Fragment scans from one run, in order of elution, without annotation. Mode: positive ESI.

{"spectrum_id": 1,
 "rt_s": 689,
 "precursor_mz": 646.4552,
 "mz_values": [127.1138, 255.1508, 265.1783, 383.3170, 405.3005, 447.3052, 503.3711, 504.3712, 505.3312, 563.3669],
 "intensity_values": [17, 11, 100, 41, 21, 29, 53, 18, 12, 12]}

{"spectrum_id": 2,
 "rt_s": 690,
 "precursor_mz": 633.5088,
 "mz_values": [521.2324, 633.5057],
 "intensity_values": [5, 100]}

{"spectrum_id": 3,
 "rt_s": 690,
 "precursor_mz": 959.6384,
 "mz_values": [99.0807, 417.2460, 475.2922, 533.3232, 707.4393, 881.5822, 957.6726, 959.6362],
 "intensity_values": [2, 2, 4, 2, 2, 2, 3, 100]}

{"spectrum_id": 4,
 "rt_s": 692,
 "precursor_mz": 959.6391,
 "mz_values": [171.1012, 533.3430, 591.3560, 649.4139, 765.5149, 957.6558, 959.6382],
 "intensity_values": [2, 3, 3, 2, 2, 2, 100]}

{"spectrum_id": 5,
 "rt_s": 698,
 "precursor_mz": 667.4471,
 "mz_values": [652.0972, 667.4476],
 "intensity_values": [4, 100]}

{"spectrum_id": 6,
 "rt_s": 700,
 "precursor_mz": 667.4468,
 "mz_values": [380.2484, 505.3369, 651.4327, 651.7664, 667.4520],
 "intensity_values": [3, 3, 2, 2, 100]}

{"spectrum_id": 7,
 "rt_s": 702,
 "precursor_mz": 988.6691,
 "mz_values": [200.1203, 649.4246, 765.4883, 986.1817, 988.6570],
 "intensity_values": [3, 3, 3, 4, 100]}

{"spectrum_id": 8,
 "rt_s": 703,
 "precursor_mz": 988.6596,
 "mz_values": [417.2480, 591.3682, 707.4569, 765.5147, 988.6589],
 "intensity_values": [5, 5, 4, 3, 100]}

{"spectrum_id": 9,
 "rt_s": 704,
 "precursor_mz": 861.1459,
 "mz_values": [155.1431, 183.1735, 327.2543, 355.2849, 356.2841, 383.3161, 384.3171, 411.3475, 412.3535, 439.3763],
 "intensity_values": [12, 8, 7, 100, 14, 81, 17, 84, 35, 13]}

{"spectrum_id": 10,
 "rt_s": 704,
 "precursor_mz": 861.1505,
 "mz_values": [127.1103, 183.1759, 355.2856, 356.2874, 383.3166, 384.3220, 411.3470, 412.3528, 439.3785, 440.3857],
 "intensity_values": [8, 16, 100, 24, 50, 14, 68, 13, 38, 10]}

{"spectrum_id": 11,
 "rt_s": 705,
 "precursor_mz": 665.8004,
 "mz_values": [389.2512, 577.4492, 651.4248],
 "intensity_values": [78, 100, 85]}

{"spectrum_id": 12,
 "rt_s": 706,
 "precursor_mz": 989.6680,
 "mz_values": [157.1215, 591.3746, 986.6755, 989.6719],
 "intensity_values": [3, 4, 4, 100]}

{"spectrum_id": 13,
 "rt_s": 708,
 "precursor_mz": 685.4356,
 "mz_values": [685.2513, 685.4351],
 "intensity_values": [1, 100]}

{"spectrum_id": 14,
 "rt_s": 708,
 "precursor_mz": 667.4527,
 "mz_values": [440.2070, 495.2670, 496.2673, 497.2741, 551.3371, 552.3308, 608.3945, 609.4000, 664.4562, 667.4510],
 "intensity_values": [3, 9, 14, 4, 3, 14, 8, 3, 4, 100]}

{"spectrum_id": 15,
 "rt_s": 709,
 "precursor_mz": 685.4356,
 "mz_values": [685.4355],
 "intensity_values": [100]}

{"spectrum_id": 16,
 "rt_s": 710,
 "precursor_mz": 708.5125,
 "mz_values": [439.2036, 495.2657, 496.2697, 551.3280, 552.3307, 607.3912, 608.3931, 663.4526, 664.4576, 665.4629],
 "intensity_values": [12, 57, 23, 89, 33, 99, 38, 100, 38, 15]}

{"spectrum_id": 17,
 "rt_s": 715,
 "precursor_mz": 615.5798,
 "mz_values": [559.5240, 612.3903, 612.8948, 615.5781],
 "intensity_values": [3, 3, 3, 100]}

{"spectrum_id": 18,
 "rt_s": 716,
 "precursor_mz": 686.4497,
 "mz_values": [417.2394, 670.7845, 671.1389, 671.4611, 683.3742, 683.4442, 684.4638, 686.4506],
 "intensity_values": [2, 3, 3, 2, 2, 3, 2, 100]}

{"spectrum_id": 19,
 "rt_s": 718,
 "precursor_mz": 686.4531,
 "mz_values": [559.5175, 615.4974, 616.5022, 670.7842, 671.1137, 683.4323, 684.4396, 686.4526],
 "intensity_values": [6, 11, 5, 5, 6, 3, 2, 100]}

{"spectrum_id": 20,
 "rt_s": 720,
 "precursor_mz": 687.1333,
 "mz_values": [438.2884, 559.5144, 615.4956, 616.4966, 617.5001, 670.7798, 671.1115, 671.5005, 685.4338, 687.1337],
 "intensity_values": [2, 3, 8, 15, 3, 3, 2, 2, 22, 100]}

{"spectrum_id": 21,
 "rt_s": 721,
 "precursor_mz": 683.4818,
 "mz_values": [90.9784, 325.2139, 525.3508, 615.4035, 615.4971, 616.4975, 617.5077, 670.7793, 671.1163, 680.4164],
 "intensity_values": [3, 2, 3, 5, 100, 37, 5, 2, 3, 2]}

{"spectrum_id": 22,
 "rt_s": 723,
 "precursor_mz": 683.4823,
 "mz_values": [380.2418, 438.2905, 447.2934, 452.2855, 496.8306, 505.3382, 615.4949, 616.4999, 617.5045, 681.4050],
 "intensity_values": [13, 5, 7, 6, 6, 7, 100, 57, 14, 6]}

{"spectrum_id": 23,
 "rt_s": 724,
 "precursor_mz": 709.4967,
 "mz_values": [641.5112, 642.5137, 643.5182, 686.7950, 687.1304, 687.8140, 705.8101, 706.1332, 706.4783, 707.4744],
 "intensity_values": [100, 50, 9, 7, 9, 4, 5, 5, 6, 4]}

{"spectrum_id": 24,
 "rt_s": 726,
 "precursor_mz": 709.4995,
 "mz_values": [641.5117, 642.5192, 643.5259, 686.7950, 687.1340, 705.7998, 706.1299, 706.4769, 706.7946, 707.4642],
 "intensity_values": [100, 40, 14, 24, 12, 26, 29, 21, 13, 9]}

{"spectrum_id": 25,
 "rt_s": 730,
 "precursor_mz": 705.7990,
 "mz_values": [641.5110, 642.5210, 687.1324, 690.1319, 690.4628, 703.5451, 705.7983],
 "intensity_values": [42, 14, 5, 6, 7, 4, 100]}

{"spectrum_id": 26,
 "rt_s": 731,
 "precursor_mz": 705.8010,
 "mz_values": [365.0991, 641.5101, 642.5142, 686.7955, 690.4588, 691.1339, 703.5448, 705.7934],
 "intensity_values": [4, 33, 13, 3, 7, 4, 6, 100]}

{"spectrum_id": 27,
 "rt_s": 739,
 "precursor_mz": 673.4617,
 "mz_values": [383.3136, 384.3250, 405.2986, 439.3774, 461.3581, 605.4745, 606.4796, 607.4758, 669.9333, 670.4293],
 "intensity_values": [10, 4, 8, 5, 6, 100, 42, 10, 5, 4]}

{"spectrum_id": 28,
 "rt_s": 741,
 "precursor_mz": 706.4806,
 "mz_values": [705.4561, 705.7925, 706.1449, 706.4806, 706.8156],
 "intensity_values": [5, 7, 96, 100, 60]}

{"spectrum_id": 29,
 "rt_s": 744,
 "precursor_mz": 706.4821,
 "mz_values": [705.4449, 705.5550, 705.8082, 705.8768, 706.1467, 706.3487, 706.3921, 706.4809, 706.5701, 706.8169],
 "intensity_values": [5, 3, 4, 3, 100, 3, 3, 82, 3, 54]}

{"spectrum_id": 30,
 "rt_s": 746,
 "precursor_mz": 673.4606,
 "mz_values": [355.2852, 377.2698, 383.3188, 405.2973, 467.4072, 489.3918, 605.4751, 606.4774, 607.4810, 670.4191],
 "intensity_values": [11, 5, 10, 7, 5, 6, 100, 43, 8, 4]}

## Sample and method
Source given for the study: food metagenome
Instrument: maXis
Study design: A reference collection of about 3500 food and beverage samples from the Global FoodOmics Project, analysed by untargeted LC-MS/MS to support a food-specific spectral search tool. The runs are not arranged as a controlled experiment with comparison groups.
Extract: ethanol
Method: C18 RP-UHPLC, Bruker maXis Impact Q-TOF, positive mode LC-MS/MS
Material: food and beverage
Data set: Global Foodomics dataset 3500
Keywords: food
